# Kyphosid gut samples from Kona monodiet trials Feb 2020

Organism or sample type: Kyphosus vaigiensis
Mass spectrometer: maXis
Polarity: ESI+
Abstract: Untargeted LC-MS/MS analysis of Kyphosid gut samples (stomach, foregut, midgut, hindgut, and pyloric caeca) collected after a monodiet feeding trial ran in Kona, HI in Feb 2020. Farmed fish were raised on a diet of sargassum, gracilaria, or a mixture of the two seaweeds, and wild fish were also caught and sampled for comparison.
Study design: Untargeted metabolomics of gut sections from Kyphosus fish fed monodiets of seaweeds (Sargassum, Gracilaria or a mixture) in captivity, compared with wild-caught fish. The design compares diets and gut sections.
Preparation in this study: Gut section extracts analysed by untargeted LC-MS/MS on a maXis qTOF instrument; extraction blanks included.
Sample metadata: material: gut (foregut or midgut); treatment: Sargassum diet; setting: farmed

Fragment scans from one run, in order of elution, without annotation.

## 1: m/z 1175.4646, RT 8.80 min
587.2297;0.78
588.2322;0.31
589.2446;1.00
590.2480;0.37
591.2520;0.07

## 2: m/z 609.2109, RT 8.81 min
184.8896;0.07
200.9516;0.11
239.1991;0.06
240.2072;0.07
350.2529;0.10
501.2306;0.08
502.2305;0.42
503.2366;0.14
533.1947;0.25
534.2014;0.13
535.2098;0.30
536.2122;0.09
537.2236;0.11
539.2416;0.12
547.2290;0.12
588.4531;0.08
589.2354;0.06
606.2433;0.69
606.4133;0.29
607.2454;0.34
607.4154;0.16
609.2100;1.00

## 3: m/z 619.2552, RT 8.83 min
393.9721;0.16
413.9749;0.13
415.9737;0.13
455.9889;0.19
475.9922;0.14
477.9894;0.33
483.2164;0.10
485.2352;0.11
500.2231;0.11
501.2323;0.10
517.2615;0.13
529.2231;0.10
540.0055;0.87
543.2371;0.14
545.2579;0.16
546.2305;0.22
548.2399;0.27
558.0141;0.32
587.2308;0.27
589.2466;0.34
590.2449;0.11
619.2540;1.00

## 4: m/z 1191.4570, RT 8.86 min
587.2292;1.00
588.2313;0.39
589.2437;0.63
590.2465;0.21
591.2525;0.05
603.2243;0.13
604.2256;0.04
605.2395;0.36
606.2420;0.13
607.2430;0.03

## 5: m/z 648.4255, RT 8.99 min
164.9216;0.01
184.8896;0.02
396.2219;0.02
410.2334;0.14
411.2370;0.05
436.2136;0.01
646.4424;0.02
648.4239;1.00

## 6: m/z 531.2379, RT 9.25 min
158.9647;0.04
161.1355;0.04
184.8893;0.11
226.9542;0.04
456.2315;0.11
457.2367;0.10
458.2389;0.06
459.2505;0.05
483.2219;0.04
485.2268;0.04
529.2244;1.00
529.4227;0.04
531.2394;0.76

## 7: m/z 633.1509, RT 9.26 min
287.0067;0.02
357.0740;0.02
373.0950;0.02
376.2904;0.02
631.4820;0.02
633.1497;1.00

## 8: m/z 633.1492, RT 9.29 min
145.0480;0.08
184.8886;0.08
294.8647;0.04
614.4863;0.04
631.5048;0.04
633.1492;1.00

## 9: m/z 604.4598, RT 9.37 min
123.1164;0.08
124.0076;0.13
184.8922;0.07
200.9606;0.08
238.2535;0.13
239.2023;0.66
240.2059;0.13
256.2298;0.11
266.2868;0.20
334.2414;0.09
348.2578;1.00
349.2608;0.23
350.2576;0.15
366.2689;0.22
499.2197;0.13
546.2288;0.07
547.2679;0.13
586.4514;0.53
587.4547;0.19
601.4766;0.11
602.4864;0.07
604.4566;0.08

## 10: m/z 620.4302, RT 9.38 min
204.9729;0.04
267.2338;0.05
289.9442;0.08
331.9534;0.07
334.2439;0.12
351.9616;0.08
353.9551;0.04
393.9706;0.22
413.9789;0.12
415.9746;0.10
416.9630;0.04
455.9902;0.19
457.9822;0.10
475.9948;0.19
477.9914;0.31
540.0075;1.00
541.0062;0.12
558.0190;0.24
600.4690;0.06
601.4676;0.05
617.4860;0.05
620.4290;0.55

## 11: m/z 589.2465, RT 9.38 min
124.0057;0.17
184.8904;0.06
348.2579;0.60
349.2586;0.08
366.2690;0.42
367.2725;0.08
483.2197;0.17
484.2255;0.10
485.2441;0.06
502.2343;0.07
511.2135;0.07
512.2142;0.07
513.2268;0.12
527.2051;0.07
528.2028;0.06
529.2276;0.09
543.2402;0.12
545.2599;0.09
572.4728;0.11
587.2292;0.94
587.5493;0.06
589.2446;1.00

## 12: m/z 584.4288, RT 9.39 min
93.0679;0.46
135.1171;0.41
143.0847;0.43
145.1010;0.65
157.1050;0.34
159.1145;0.44
175.1495;0.40
183.1203;0.44
184.8911;0.85
201.1659;0.53
221.1518;0.40
235.1468;0.48
360.2238;0.86
483.2249;1.00
484.2221;0.56
485.2305;0.40
500.2202;0.49
511.2086;0.80
527.2029;0.68
543.2370;0.66
545.2540;0.61
567.4183;0.39

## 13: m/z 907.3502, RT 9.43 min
515.1960;0.01
907.3494;1.00

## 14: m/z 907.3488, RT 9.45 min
515.1980;0.01
907.3495;1.00

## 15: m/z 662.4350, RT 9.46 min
136.0616;0.04
193.0846;0.03
284.8161;0.04
355.0997;0.04
387.1174;0.03
396.2185;0.11
397.2204;0.03
606.4196;0.03
607.3509;0.03
620.4280;0.06
621.4301;0.04
659.5216;0.03
660.4199;0.16
662.4396;1.00

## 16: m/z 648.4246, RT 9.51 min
184.8886;0.03
284.8174;0.03
325.1817;0.03
347.0931;0.03
365.2108;0.03
366.2125;0.02
410.2302;0.19
411.2379;0.04
606.4184;0.04
646.4462;0.06
648.4242;1.00

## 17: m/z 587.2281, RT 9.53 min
123.1175;0.12
124.0055;0.16
184.8889;0.12
284.8160;0.08
348.2589;0.68
356.2292;0.10
366.2682;0.27
367.2697;0.10
374.2313;0.09
483.2192;0.18
484.2217;0.15
485.2318;0.12
486.2404;0.08
501.2319;0.10
511.2099;0.15
513.2309;0.15
527.2098;0.16
529.2147;0.10
543.2408;0.14
545.2603;0.09
566.4248;0.08
587.2283;1.00

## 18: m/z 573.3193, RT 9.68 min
109.1018;0.04
123.1180;0.09
124.0057;0.22
125.9349;0.10
126.9439;0.15
223.0729;0.06
242.2471;0.06
252.2706;0.09
332.2206;0.05
334.2421;1.00
335.2474;0.12
348.2591;0.08
352.2519;0.51
366.2623;0.04
469.3684;0.04
476.3277;0.11
491.3452;0.07
493.3548;0.05
558.4496;0.12
559.4605;0.05
573.3194;0.77

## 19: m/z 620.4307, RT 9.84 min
125.9924;0.04
267.2354;0.08
274.9325;0.04
289.9441;0.04
291.9422;0.05
331.9561;0.08
334.2426;0.19
350.2361;0.05
351.9616;0.06
352.2522;0.06
393.9725;0.16
413.9791;0.15
415.9761;0.09
455.9887;0.15
457.9856;0.05
475.9933;0.20
477.9899;0.35
540.0065;0.88
541.0103;0.14
558.0162;0.31
600.4631;0.07
620.4296;1.00

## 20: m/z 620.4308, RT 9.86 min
124.0062;0.04
267.2321;0.05
269.9393;0.05
284.8141;0.06
289.9419;0.06
329.9578;0.04
331.9560;0.08
334.2432;0.26
349.9631;0.04
351.9611;0.08
393.9692;0.18
413.9782;0.12
415.9725;0.11
455.9892;0.16
457.9823;0.07
475.9965;0.17
477.9922;0.34
540.0063;0.76
541.0081;0.11
558.0182;0.28
600.4653;0.10
620.4296;1.00

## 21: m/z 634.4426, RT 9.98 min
162.9065;0.05
284.8170;0.14
285.8130;0.04
334.2404;0.04
352.2544;0.06
631.5211;0.03
632.4280;0.12
634.4434;1.00

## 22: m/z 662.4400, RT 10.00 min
184.8902;0.03
284.8171;0.10
396.2170;0.18
397.2239;0.02
424.2412;0.03
620.4301;0.09
621.4310;0.05
662.4398;1.00

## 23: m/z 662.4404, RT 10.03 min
162.9039;0.04
284.8167;0.15
285.8226;0.03
396.2170;0.14
397.2169;0.04
410.2347;0.03
620.4322;0.10
621.4458;0.05
622.4256;0.03
659.4211;0.03
660.4252;0.04
662.4395;1.00

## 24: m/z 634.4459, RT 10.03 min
158.9623;0.03
162.9060;0.03
184.8884;0.05
284.8141;0.07
334.2434;0.05
352.2510;0.06
632.4356;0.17
634.4451;1.00

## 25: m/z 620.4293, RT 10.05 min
267.2355;0.03
269.9378;0.03
284.8149;0.04
287.9480;0.03
289.9433;0.04
290.9269;0.03
331.9559;0.04
334.2426;0.08
351.9641;0.05
352.2514;0.03
393.9732;0.15
413.9783;0.08
415.9706;0.06
455.9872;0.09
475.9936;0.12
477.9891;0.21
540.0073;0.50
541.0065;0.03
558.0178;0.19
600.4632;0.05
618.4105;0.03
620.4302;1.00

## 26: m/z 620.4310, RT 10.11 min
125.9924;0.02
269.9377;0.02
284.8137;0.03
289.9463;0.03
331.9529;0.06
334.2408;0.05
351.9589;0.03
353.9552;0.03
393.9735;0.10
413.9802;0.06
415.9724;0.05
455.9897;0.09
457.9835;0.04
475.9938;0.15
477.9917;0.15
478.9886;0.03
540.0057;0.48
541.0074;0.05
558.0159;0.18
559.0164;0.02
602.0213;0.02
620.4301;1.00

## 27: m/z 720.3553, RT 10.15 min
162.9073;0.07
184.8897;0.08
190.9012;0.10
412.1549;0.09
514.4650;0.09
536.4416;0.51
537.4463;0.18
602.4182;0.34
603.4168;0.13
618.4127;1.00
619.4177;0.30
620.4073;0.08
662.4388;0.07
717.5113;0.05
720.3503;0.14

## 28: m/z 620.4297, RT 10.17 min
269.9350;0.02
284.8178;0.02
289.9454;0.03
331.9574;0.02
333.9475;0.02
334.2431;0.03
348.2570;0.02
351.9604;0.04
353.9548;0.03
373.9689;0.02
393.9707;0.09
413.9778;0.06
415.9720;0.05
455.9871;0.08
457.9833;0.04
475.9954;0.08
477.9903;0.13
540.0070;0.36
541.0073;0.03
558.0126;0.11
600.4712;0.02
620.4296;1.00

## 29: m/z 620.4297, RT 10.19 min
125.9939;0.02
284.8144;0.03
289.9459;0.02
290.9341;0.02
329.9597;0.03
331.9524;0.05
334.2419;0.02
351.9645;0.03
353.9557;0.02
393.9706;0.10
395.9647;0.02
413.9770;0.05
415.9713;0.06
455.9900;0.07
457.9808;0.02
475.9958;0.09
477.9883;0.16
478.9792;0.02
540.0064;0.39
541.0123;0.04
558.0143;0.13
620.4296;1.00

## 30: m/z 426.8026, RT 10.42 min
90.9762;0.12
107.0845;0.05
135.0806;0.06
137.0959;0.09
149.0963;0.21
159.1187;0.06
163.1125;0.19
165.0910;1.00
166.0945;0.11
175.1100;0.06
177.0909;0.31
185.8909;0.05
190.9046;0.06
191.1068;0.28
201.1257;0.08
205.1236;0.26
219.1379;0.14
301.1413;0.05
401.3390;0.04

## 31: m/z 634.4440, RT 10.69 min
158.9630;0.05
632.4293;0.08
634.4438;1.00

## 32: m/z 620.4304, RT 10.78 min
90.9757;0.05
158.9638;0.06
184.8896;0.03
216.9258;0.05
226.9528;0.03
284.8159;0.04
290.9263;0.03
331.9539;0.04
351.9609;0.05
393.9766;0.06
395.9711;0.03
413.9775;0.05
415.9771;0.05
455.9905;0.09
457.9906;0.04
475.9980;0.10
477.9914;0.13
540.0047;0.35
541.0086;0.04
558.0176;0.14
602.0229;0.03
620.4297;1.00

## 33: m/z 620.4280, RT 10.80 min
80.9467;0.02
90.9755;0.06
158.9636;0.07
184.8899;0.04
216.9230;0.13
226.9484;0.04
269.9357;0.02
289.9453;0.04
331.9523;0.03
351.9607;0.03
353.9559;0.03
393.9677;0.06
413.9722;0.04
415.9667;0.03
455.9855;0.03
457.9805;0.02
475.9946;0.07
477.9903;0.08
540.0046;0.29
541.0092;0.04
558.0222;0.10
620.4312;1.00

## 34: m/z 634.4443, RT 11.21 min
90.9760;0.12
158.9646;0.24
226.9515;0.42
227.9548;0.02
294.9364;0.02
362.9268;0.05
632.4318;0.03
634.4456;1.00

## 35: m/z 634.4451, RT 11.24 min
90.9754;0.12
158.9648;0.30
159.9661;0.02
176.0644;0.03
226.9529;0.42
227.9544;0.02
294.9411;0.03
362.9263;0.03
631.5585;0.02
632.4222;0.06
634.4451;1.00

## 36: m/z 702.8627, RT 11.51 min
90.9761;0.07
158.9638;0.20
200.9539;0.04
226.9521;1.00
227.9547;0.05
228.9597;0.03
294.9383;0.04
362.9252;0.12
430.9135;0.05
634.4433;0.29
635.4457;0.13
636.4484;0.05

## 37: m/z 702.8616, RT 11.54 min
90.9760;0.07
158.9642;0.22
200.9517;0.03
226.9520;1.00
227.9568;0.03
294.9410;0.06
362.9279;0.11
430.9149;0.04
634.4445;0.34
635.4463;0.12
636.4503;0.04

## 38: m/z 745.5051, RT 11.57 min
83.0594;1.00
90.9752;0.03
135.0052;0.05
158.9628;0.07
200.9522;0.33
216.9234;0.03
226.9524;0.18
336.9272;0.17
404.9155;0.03
685.4436;0.07

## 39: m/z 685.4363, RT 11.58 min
685.4362;1.00

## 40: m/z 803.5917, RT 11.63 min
90.9750;0.05
158.9638;0.13
200.9527;0.03
226.9522;1.00
227.9582;0.04
294.9401;0.05
362.9264;0.17
430.9135;0.09
498.9026;0.03
634.4457;0.02
800.5182;0.02
803.5937;0.77

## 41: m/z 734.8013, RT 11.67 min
90.9768;0.06
158.9640;0.27
200.9498;0.04
216.9255;0.03
226.9521;1.00
227.9548;0.04
294.9398;0.07
362.9257;0.13
430.9142;0.07

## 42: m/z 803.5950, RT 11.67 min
90.9766;0.05
158.9642;0.21
200.9505;0.02
226.9522;1.00
227.9559;0.03
294.9397;0.05
362.9293;0.20
363.9324;0.02
430.9156;0.14
498.9044;0.02
634.4487;0.02
801.5800;0.02
803.5943;0.55

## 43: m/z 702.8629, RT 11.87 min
90.9763;0.07
158.9641;0.26
200.9521;0.03
226.9522;1.00
227.9563;0.03
294.9402;0.07
362.9272;0.19
430.9125;0.06
634.4443;0.19
635.4485;0.07

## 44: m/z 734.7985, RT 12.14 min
90.9759;0.07
158.9642;0.28
200.9523;0.02
226.9522;1.00
227.9555;0.04
228.9551;0.03
294.9397;0.07
362.9252;0.13
430.9124;0.08
667.5244;0.05
668.5261;0.04

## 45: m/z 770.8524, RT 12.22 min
90.9756;0.05
158.9645;0.20
200.9531;0.03
226.9521;1.00
227.9543;0.04
228.9580;0.02
294.9395;0.06
362.9275;0.27
430.9145;0.14
498.8998;0.02
634.4478;0.09
635.4476;0.04

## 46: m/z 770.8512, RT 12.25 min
90.9760;0.06
158.9644;0.19
200.9546;0.02
226.9525;1.00
227.9558;0.04
294.9404;0.06
362.9283;0.21
430.9122;0.12
498.9056;0.02
634.4445;0.12
635.4442;0.03

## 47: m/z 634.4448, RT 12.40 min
90.9771;0.07
158.9640;0.27
200.9517;0.03
226.8772;0.04
226.9521;0.77
227.9571;0.03
291.9049;0.02
294.8640;0.03
294.9399;0.05
295.8634;0.02
362.8510;0.05
362.9273;0.04
634.4452;1.00
